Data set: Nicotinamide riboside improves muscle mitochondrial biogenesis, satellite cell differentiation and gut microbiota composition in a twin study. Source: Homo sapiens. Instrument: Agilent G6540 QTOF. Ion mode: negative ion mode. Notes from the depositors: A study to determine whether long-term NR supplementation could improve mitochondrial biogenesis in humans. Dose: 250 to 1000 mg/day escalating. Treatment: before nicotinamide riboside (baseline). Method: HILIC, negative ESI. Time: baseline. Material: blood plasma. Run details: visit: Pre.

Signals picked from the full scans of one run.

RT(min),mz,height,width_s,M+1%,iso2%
3.99,474.990,1.2e3,10,-,-
4.00,344.989,1.6e3,4,-,-
4.00,572.996,1.5e3,68,-,-
4.00,702.998,1.3e3,36,-,-
4.00,656.997,1.2e3,4,-,-
4.00,388.992,1.2e3,5,-,-
4.00,753.006,1.1e3,29,-,-
4.00,809.004,1.1e3,37,-,-
4.00,538.999,1.1e3,7,-,-
4.00,803.011,1.0e3,5,-,-
4.00,442.996,1.0e3,4,-,-
4.01,547.000,1.4e3,10,-,-
4.01,845.001,1.2e3,28,-,-
4.02,524.995,1.5e3,46,-,-
4.02,520.999,1.4e3,21,-,-
4.02,510.995,1.4e3,35,-,-
4.02,917.007,1.1e3,7,-,-
4.02,298.992,1.1e3,11,-,-
4.02,1033.993,1.0e3,36,-,-
4.03,394.987,1.7e3,40,-,-
4.03,322.992,1.6e3,30,-,-
4.03,436.994,1.6e3,43,-,-
4.03,630.999,1.3e3,44,-,-
4.03,785.005,1.2e3,29,-,-
4.03,911.007,1.0e3,20,-,-
4.03,927.016,1.0e3,6,-,-
4.04,474.998,1.5e3,10,-,-
4.04,633.000,1.4e3,40,34,-
4.04,432.998,1.4e3,4,-,-
4.04,669.006,1.4e3,15,-,-
4.04,601.004,1.1e3,3,-,-
4.05,532.997,1.6e3,74,-,-
4.05,352.992,1.5e3,36,-,-
4.05,657.003,1.4e3,25,-,-
4.05,675.001,1.3e3,67,-,-
4.05,576.996,1.3e3,18,-,-
4.05,462.996,1.3e3,45,-,-
4.05,354.996,1.3e3,8,-,-
4.05,725.003,1.3e3,17,-,-
4.05,574.991,1.2e3,12,-,-
4.05,797.004,1.2e3,37,-,-
4.05,328.994,1.1e3,8,-,-
4.05,290.986,1.1e3,6,-,-
4.05,690.994,1.1e3,7,-,-
4.05,885.002,1.0e3,50,-,-
4.05,909.007,1.0e3,50,-,-
4.06,681.001,1.6e3,13,-,-
4.06,426.995,1.4e3,8,-,-
4.06,811.006,1.3e3,27,-,-
4.06,442.989,1.3e3,6,-,-
4.06,694.991,1.1e3,6,-,-
4.06,765.007,1.0e3,9,-,-
4.06,398.993,1.0e3,6,-,-
4.06,897.005,1.0e3,37,-,-
4.06,863.003,1.0e3,26,-,-
4.07,304.990,1.6e3,8,-,-
4.07,400.994,1.5e3,13,-,-
4.07,296.994,1.5e3,17,-,-
4.07,478.997,1.5e3,28,-,-
4.07,404.997,1.5e3,45,-,-
4.07,558.998,1.5e3,25,-,-
4.07,578.998,1.5e3,47,-,-
4.07,701.001,1.2e3,31,-,-
4.07,366.992,1.2e3,12,-,-
4.07,626.994,1.2e3,10,-,-
4.07,825.003,1.1e3,51,-,-
4.07,164.072,1.0e3,6,-,-
4.07,240.987,1.0e3,11,-,-
4.08,450.994,1.6e3,36,-,-
4.08,540.994,1.6e3,21,-,-
4.08,226.994,1.6e3,43,-,-
4.08,336.991,1.5e3,8,-,-
4.08,412.990,1.4e3,10,-,-
4.08,598.997,1.3e3,9,-,-
4.08,492.997,1.3e3,24,-,-
4.08,561.001,1.2e3,8,-,-
4.08,640.998,1.1e3,19,-,-
4.08,793.005,1.1e3,28,-,-
4.08,663.007,1.0e3,6,-,-
4.08,759.003,1.0e3,20,-,-
4.09,697.000,1.3e3,70,-,-
4.09,618.995,1.3e3,7,-,-
4.09,755.002,1.3e3,12,-,-
4.09,729.002,1.3e3,24,-,-
4.09,527.005,1.2e3,7,-,-
4.09,606.996,1.2e3,18,-,-
4.09,246.999,1.0e3,5,-,-
4.10,528.997,1.5e3,32,-,-
4.10,130.992,1.3e3,38,-,-
4.10,744.995,1.3e3,26,-,-
4.10,765.001,1.0e3,48,-,-
4.10,811.012,1.0e3,10,-,-
4.11,456.999,1.4e3,5,-,-
4.12,476.990,1.4e3,7,-,-
4.12,599.002,1.3e3,4,-,-
4.12,638.999,1.3e3,26,-,-
4.12,829.003,1.1e3,46,-,-
4.13,508.994,1.6e3,47,-,-
4.13,612.999,1.4e3,37,-,-
4.13,672.999,1.3e3,34,-,-
4.13,690.999,1.3e3,45,-,-
4.13,542.998,1.2e3,33,-,-
4.13,739.000,1.1e3,38,-,-
4.13,711.008,1.1e3,3,-,-
4.13,720.999,1.1e3,46,-,-
4.14,394.993,1.7e3,6,-,-
4.14,594.994,1.5e3,37,-,-
4.14,280.988,1.5e3,4,-,-
4.14,230.988,1.5e3,27,-,-
4.14,304.993,1.3e3,10,-,-
4.14,530.994,1.2e3,10,-,-
4.14,510.997,1.2e3,13,-,-
4.14,658.998,1.2e3,24,-,-
4.14,805.002,1.1e3,18,-,-
4.15,544.994,1.5e3,68,-,-
4.15,446.995,1.5e3,35,-,-
4.15,534.995,1.4e3,10,-,-
4.15,284.994,1.4e3,31,-,-
4.15,512.997,1.4e3,4,-,-
4.15,762.999,1.3e3,17,-,-
4.15,620.996,1.3e3,34,-,-
4.15,406.996,1.3e3,7,-,-
4.15,625.000,1.3e3,45,-,-
4.15,729.003,1.3e3,28,-,-
4.15,678.999,1.2e3,34,-,-
4.15,362.994,1.1e3,11,-,-
4.15,857.005,1.1e3,20,-,-
4.15,252.993,1.1e3,6,-,-
4.15,130.088,1.1e3,4,-,-
4.15,843.004,1.0e3,61,-,-
4.15,875.005,1.0e3,17,-,-
4.16,342.987,1.6e3,9,-,-
4.16,336.991,1.6e3,25,-,-
4.16,430.996,1.5e3,32,-,-
4.16,386.992,1.5e3,42,-,-
4.16,651.004,1.4e3,9,-,-
4.16,546.999,1.4e3,34,-,-
4.16,494.993,1.4e3,58,-,-
4.16,686.999,1.4e3,19,-,-
4.16,486.998,1.3e3,31,-,-
4.16,528.996,1.3e3,15,-,-
4.16,538.996,1.3e3,29,-,-
4.16,670.999,1.3e3,29,-,-
4.16,777.003,1.3e3,43,-,-
4.16,610.998,1.2e3,20,-,-
4.16,741.000,1.2e3,55,-,-
4.16,254.989,1.1e3,24,-,-
4.16,679.005,1.1e3,12,-,-
4.16,170.944,1.0e3,55,-,-
4.16,891.001,1.0e3,12,-,-
4.17,396.996,1.6e3,4,-,-
4.17,554.998,1.6e3,31,-,-
4.17,564.998,1.6e3,35,-,-
4.17,388.998,1.5e3,21,-,-
4.17,496.996,1.5e3,37,-,-
4.17,746.999,1.5e3,50,-,-
4.17,436.994,1.5e3,19,-,-
4.17,609.000,1.3e3,21,-,-
4.17,644.992,1.2e3,25,-,-
4.17,688.999,1.2e3,35,-,-
4.17,474.996,1.2e3,7,-,-
4.17,615.003,1.2e3,3,-,-
4.17,807.004,1.2e3,62,-,-
4.17,348.996,1.1e3,23,-,-
4.17,975.006,1.0e3,22,-,-
4.17,957.011,1.0e3,14,-,-
4.17,270.985,1.0e3,17,-,-
4.18,498.998,1.5e3,29,-,-
4.18,600.997,1.4e3,15,-,-
4.18,476.998,1.3e3,8,-,-
4.18,699.002,1.3e3,60,-,-
4.18,634.998,1.2e3,23,-,-
4.18,789.003,1.2e3,20,-,-
4.18,751.001,1.1e3,11,-,-
4.18,827.004,1.1e3,68,-,-
4.18,839.003,1.1e3,39,-,-
4.20,400.992,1.6e3,14,-,-
4.20,344.991,1.6e3,8,-,-
4.20,444.993,1.6e3,13,-,-
4.20,733.003,1.3e3,72,-,-
4.20,662.997,1.3e3,29,-,-
4.20,801.000,1.3e3,77,-,-
4.20,735.002,1.2e3,56,-,-
4.20,626.999,1.2e3,35,-,-
4.20,710.999,1.0e3,4,-,-
4.21,416.997,1.6e3,22,-,-
4.21,302.991,1.6e3,17,-,-
4.21,574.999,1.5e3,11,-,-
4.21,414.998,1.4e3,20,-,-
4.21,259.001,1.4e3,10,-,-
4.21,761.002,1.3e3,54,-,-
4.21,296.997,1.3e3,21,-,-
4.21,767.003,1.1e3,36,-,-
4.21,686.999,1.1e3,24,-,-
4.21,905.008,1.1e3,27,-,-
4.21,779.004,1.1e3,9,-,-
4.22,452.996,1.5e3,13,-,-
4.22,578.997,1.4e3,29,-,-
4.22,336.987,1.4e3,6,-,-
4.22,660.998,1.3e3,9,-,-
4.22,783.002,1.3e3,57,-,-
4.22,619.004,1.3e3,7,-,-
4.22,648.998,1.3e3,35,-,-
4.22,513.001,1.3e3,6,-,-
4.22,628.999,1.2e3,58,-,-
4.22,330.990,1.2e3,24,-,-
4.22,286.990,1.2e3,12,-,-
4.22,881.004,1.0e3,40,-,-
4.23,434.994,1.7e3,21,-,-
4.23,406.994,1.6e3,75,-,-
4.23,482.997,1.5e3,37,-,-
4.23,426.994,1.4e3,7,-,-
4.23,680.994,1.4e3,4,-,-
4.23,505.002,1.4e3,9,-,-
4.23,727.004,1.3e3,21,-,-
4.23,709.002,1.3e3,40,-,-
4.23,799.001,1.2e3,42,-,-
4.23,847.012,1.2e3,6,-,-
4.23,772.999,1.1e3,26,-,-
4.23,694.996,1.1e3,4,-,-
4.23,871.002,1.0e3,32,-,-
4.24,562.998,1.6e3,48,-,-
4.24,338.992,1.5e3,32,-,-
4.24,432.995,1.5e3,31,-,-
4.24,580.997,1.5e3,17,-,-
4.24,460.995,1.4e3,55,-,-
4.24,284.998,1.4e3,20,-,-
4.24,256.988,1.3e3,13,-,-
4.24,517.000,1.2e3,3,-,-
4.24,863.015,1.1e3,4,-,-
4.24,831.006,1.0e3,40,-,-
4.25,458.992,1.6e3,50,-,-
4.25,588.998,1.4e3,32,-,-
4.25,320.994,1.3e3,12,-,-
4.25,837.002,1.2e3,34,-,-
4.26,775.001,1.1e3,63,-,-
4.26,298.997,1.1e3,6,-,-
4.26,706.996,1.0e3,12,-,-
4.26,226.992,1.0e3,5,-,-
4.27,683.001,1.5e3,27,-,-
4.27,596.994,1.3e3,10,-,-
4.27,518.994,1.3e3,21,-,-
4.27,508.990,1.1e3,10,-,-
4.28,334.989,1.5e3,5,-,-
4.28,454.997,1.5e3,28,-,-
4.28,593.001,1.3e3,31,-,-
4.28,392.995,1.3e3,5,-,-
4.28,719.002,1.2e3,29,-,-
4.28,793.012,1.1e3,6,-,-
4.28,591.002,1.1e3,5,-,-
4.29,424.993,1.4e3,15,-,-
4.29,661.005,1.2e3,19,-,-
4.29,354.996,1.2e3,6,-,-
4.29,414.991,1.1e3,5,-,-
4.30,458.988,1.3e3,8,-,-
4.30,677.001,1.2e3,49,-,-
4.30,667.002,1.1e3,8,-,-
4.31,366.997,1.4e3,24,-,-
4.31,228.992,1.3e3,51,-,-
4.31,574.991,1.1e3,4,-,-
4.31,242.990,1.0e3,15,-,-
4.32,452.992,1.5e3,9,-,-
4.32,476.993,1.3e3,15,-,-
4.32,250.994,1.3e3,38,-,-
4.32,646.998,1.2e3,13,-,-
4.32,292.988,1.2e3,27,-,-
4.32,312.993,1.1e3,17,-,-
4.33,368.991,1.6e3,15,-,-
4.33,334.994,1.5e3,17,-,-
4.33,298.993,1.1e3,3,-,-
4.33,735.001,1.0e3,18,-,-
4.34,560.996,1.5e3,26,-,-
4.34,341.001,1.5e3,5,-,-
4.34,516.992,1.2e3,9,-,-
4.34,500.989,1.2e3,7,-,-
4.34,687.005,1.0e3,7,-,-
4.35,444.985,1.5e3,6,-,-
4.35,498.996,1.4e3,23,-,-
4.35,364.994,1.2e3,57,-,-
4.35,512.998,1.2e3,15,-,-
4.35,516.998,1.1e3,17,-,-
4.35,887.007,1.1e3,17,-,-
4.35,410.989,1.1e3,6,-,-
4.36,492.996,1.3e3,24,-,-
4.36,488.996,1.2e3,7,-,-
4.37,344.988,1.7e3,5,-,-
4.37,556.994,1.2e3,15,-,-
4.37,488.990,1.1e3,12,-,-
4.37,224.997,1.1e3,9,-,-
4.38,458.993,1.2e3,15,-,-
4.38,684.996,1.1e3,15,-,-
4.38,416.991,1.1e3,6,-,-
4.38,330.990,1.1e3,15,-,-
4.38,740.995,1.0e3,23,-,-
4.38,658.996,1.0e3,9,-,-
4.39,460.991,1.3e3,6,-,-
4.39,807.000,1.1e3,19,-,-
4.40,653.001,1.2e3,13,-,-
4.40,596.999,1.2e3,13,-,-
4.40,688.999,1.2e3,17,-,-
4.40,576.999,1.1e3,13,-,-
4.40,771.001,1.1e3,11,-,-
4.40,444.988,1.1e3,13,-,-
4.40,660.997,1.1e3,17,-,-
4.40,448.999,1.1e3,12,-,-
4.40,856.999,1.0e3,12,-,-
4.40,761.005,1.0e3,12,-,-
4.41,635.000,1.4e3,13,-,-
4.41,877.004,1.2e3,13,-,-
4.41,258.997,1.2e3,11,-,-
4.41,737.001,1.1e3,40,-,-
4.41,412.997,1.1e3,13,-,-
4.41,607.006,1.0e3,10,-,-
4.42,514.997,1.4e3,59,-,-
4.42,422.996,1.3e3,11,-,-
4.42,340.994,1.3e3,9,-,-
4.42,788.990,1.1e3,5,-,-
4.42,510.999,1.1e3,13,-,-
4.42,670.999,1.0e3,12,-,-
4.42,641.006,1.0e3,7,-,-
4.43,230.987,1.6e3,21,-,-
4.43,378.995,1.3e3,19,-,-
4.43,599.003,1.2e3,7,-,-
4.43,570.996,1.2e3,33,-,-
4.43,298.990,1.1e3,7,-,-
4.43,773.001,1.1e3,18,-,-
4.43,442.992,1.0e3,10,-,-
4.43,708.997,1.0e3,18,-,-
4.44,568.997,1.4e3,23,-,-
4.44,262.993,1.4e3,27,-,-
4.44,354.991,1.4e3,16,-,-
4.44,462.998,1.3e3,19,-,-
4.44,380.993,1.2e3,20,-,-
4.44,711.003,1.2e3,15,-,-
4.44,787.002,1.2e3,40,-,-
4.44,656.996,1.2e3,12,-,-
4.44,638.996,1.1e3,11,-,-
4.44,575.000,1.1e3,15,-,-
4.45,370.995,1.4e3,35,-,-
4.45,680.999,1.3e3,13,-,-
4.45,526.994,1.3e3,20,-,-
4.45,612.998,1.3e3,9,-,-
4.45,534.995,1.3e3,15,-,-
4.45,530.999,1.2e3,10,-,-
4.45,667.001,1.2e3,10,-,-
4.45,284.992,1.1e3,7,-,-
4.45,819.001,1.1e3,43,-,-
4.46,388.991,1.4e3,12,-,-
4.46,408.993,1.4e3,12,-,-
4.46,438.997,1.4e3,4,-,-
4.46,751.006,1.4e3,19,-,-
4.46,240.992,1.3e3,28,-,-
4.46,478.997,1.2e3,10,-,-
4.46,565.001,1.2e3,15,-,-
4.46,781.001,1.1e3,37,-,-
4.46,474.991,1.1e3,10,-,-
4.46,739.001,1.1e3,17,-,-
4.46,426.995,1.0e3,6,-,-
4.47,450.992,1.5e3,17,-,-
4.47,550.994,1.4e3,7,-,-
4.47,360.996,1.3e3,8,-,-
4.47,730.997,1.1e3,21,-,-
4.47,618.996,1.1e3,24,-,-
4.47,566.995,1.1e3,6,-,-
4.48,354.994,1.4e3,7,-,-
4.48,434.997,1.4e3,7,-,-
4.48,622.999,1.2e3,7,-,-
4.48,540.994,1.1e3,10,-,-
4.48,558.990,1.0e3,8,-,-
4.49,428.995,1.5e3,32,-,-
4.49,322.993,1.4e3,13,-,-
4.50,508.996,1.4e3,12,-,-
4.50,699.000,1.1e3,16,-,-
4.50,346.991,1.1e3,12,-,-
4.51,362.990,1.5e3,15,-,-
4.51,694.989,1.4e3,7,-,-
4.51,372.997,1.4e3,23,-,-
4.51,713.000,1.3e3,24,-,-
4.51,368.986,1.3e3,6,-,-
4.51,436.997,1.1e3,6,-,-
4.51,428.990,1.1e3,12,-,-
4.51,602.997,1.1e3,5,-,-
4.51,590.996,1.1e3,6,-,-
4.51,669.004,1.1e3,10,-,-
4.52,280.986,1.6e3,7,-,-
4.52,480.996,1.4e3,21,-,-
4.52,332.997,1.2e3,14,-,-
4.52,606.997,1.1e3,5,-,-
4.52,654.993,1.1e3,9,-,-
4.52,889.000,1.0e3,17,-,-
4.52,430.992,1.0e3,4,-,-
4.52,528.993,1.0e3,6,-,-
4.52,362.996,1.0e3,8,-,-
4.53,468.994,1.6e3,26,-,-
4.53,344.985,1.4e3,6,-,-
4.53,392.989,1.4e3,10,-,-
4.53,180.989,1.3e3,35,-,-
4.53,314.993,1.3e3,4,-,-
4.53,622.992,1.1e3,4,-,-
4.53,296.994,1.0e3,18,-,-
